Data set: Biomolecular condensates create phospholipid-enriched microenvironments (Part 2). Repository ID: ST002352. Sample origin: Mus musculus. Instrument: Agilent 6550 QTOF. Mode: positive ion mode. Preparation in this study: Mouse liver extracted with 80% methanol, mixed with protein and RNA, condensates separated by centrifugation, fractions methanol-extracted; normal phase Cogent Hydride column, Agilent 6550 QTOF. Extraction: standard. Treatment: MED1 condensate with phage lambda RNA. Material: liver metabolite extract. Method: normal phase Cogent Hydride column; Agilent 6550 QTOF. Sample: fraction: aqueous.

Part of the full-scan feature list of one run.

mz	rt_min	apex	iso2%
317.1	11.90	1.7e4	-
168.1	11.91	2.9e4	-
309.0	11.93	3.7e4	-
921.2	11.95	2.6e4	-
297.1	11.96	1.4e4	-
371.3	11.96	1.1e4	-
473.3	11.98	2.1e4	-
247.1	11.98	1.3e4	-
609.1	12.01	1.1e4	-
132.1	12.05	1.7e4	-
915.2	12.20	2.4e4	-
165.1	12.20	1.7e4	-
304.2	12.33	3.2e4	-
901.2	12.33	2.5e4	-
695.4	12.34	2.4e4	-
366.2	12.51	2.2e4	-
222.1	12.51	1.8e4	-
148.1	12.54	1.8e4	-
170.1	12.54	1.5e4	-
102.1	12.57	3.5e4	-
159.1	12.57	3.3e4	-
235.1	12.57	2.1e4	-
785.2	12.59	1.7e4	-
124.1	12.69	1.6e4	-
915.2	12.87	1.7e4	-
901.2	13.32	2.7e4	-
332.2	13.37	2.5e4	-
329.1	13.45	2.5e4	-
321.1	13.57	2.6e4	-
276.1	13.63	2.8e4	-
304.2	13.68	3.5e4	-
288.1	13.73	3.8e4	-
233.1	14.68	2.9e4	-
174.1	14.82	3.4e4	-
385.1	14.84	3.7e4	-
372.1	14.84	2.4e4	-
104.1	15.34	2.5e4	-
233.1	15.54	2.4e4	-
321.1	15.59	2.5e4	-
119.1	16.53	3.0e4	-
249.1	17.41	2.3e4	-
629.2	18.88	2.0e4	-
368.1	18.88	1.5e4	-
695.4	19.11	1.1e4	-
368.1	19.13	1.7e4	-
187.1	19.14	1.5e4	-
673.1	19.14	1.2e4	-
359.0	19.21	3.5e4	-
119.1	19.21	1.1e4	-
350.2	19.23	1.0e4	-
651.1	19.24	2.1e4	-
343.1	19.26	1.2e4	-
64.0	19.27	3.5e4	-
393.1	19.36	1.1e4	-
393.1	19.56	1.0e4	-
331.1	19.59	3.2e4	-
249.1	19.59	1.0e4	-
206.1	19.64	1.8e4	-
318.1	19.89	1.8e4	-
371.1	20.70	2.0e4	-
296.1	20.96	2.6e4	-
321.1	21.74	3.0e4	-
317.1	21.87	3.6e4	-
129.1	22.09	1.3e4	-
296.1	22.25	1.7e4	-
310.1	22.42	9.5e3	-
296.1	22.53	1.4e4	-
249.1	22.57	1.8e4	-
279.0	22.65	8.1e3	-
518.9	22.73	1.4e4	-
383.3	22.80	1.1e4	-
306.1	22.82	1.0e4	-
119.1	22.83	1.4e4	-
527.0	22.88	4.9e3	-
255.0	22.90	6.5e3	-
333.0	22.91	1.3e4	-
177.1	22.93	3.6e4	-
383.3	22.95	1.1e4	-
310.1	22.95	9.0e3	-
117.1	22.95	5.7e3	-
371.0	22.96	5.6e3	-
621.9	22.96	4.9e3	-
515.9	22.98	9.1e3	-
622.9	23.00	7.7e3	-
362.9	23.01	8.8e3	-
360.0	23.01	5.9e3	-
384.0	23.01	5.1e3	-
517.9	23.08	6.4e3	-
261.0	23.08	6.1e3	-
241.0	23.10	1.3e4	-
392.0	23.10	1.2e4	-
121.1	23.10	7.7e3	-
528.0	23.13	9.9e3	-
618.9	23.13	7.1e3	-
317.9	23.16	1.2e4	-
437.0	23.16	7.5e3	-
143.1	23.20	7.5e3	-
173.1	23.20	7.4e3	-
327.0	23.21	2.0e4	-
418.0	23.21	1.4e4	-
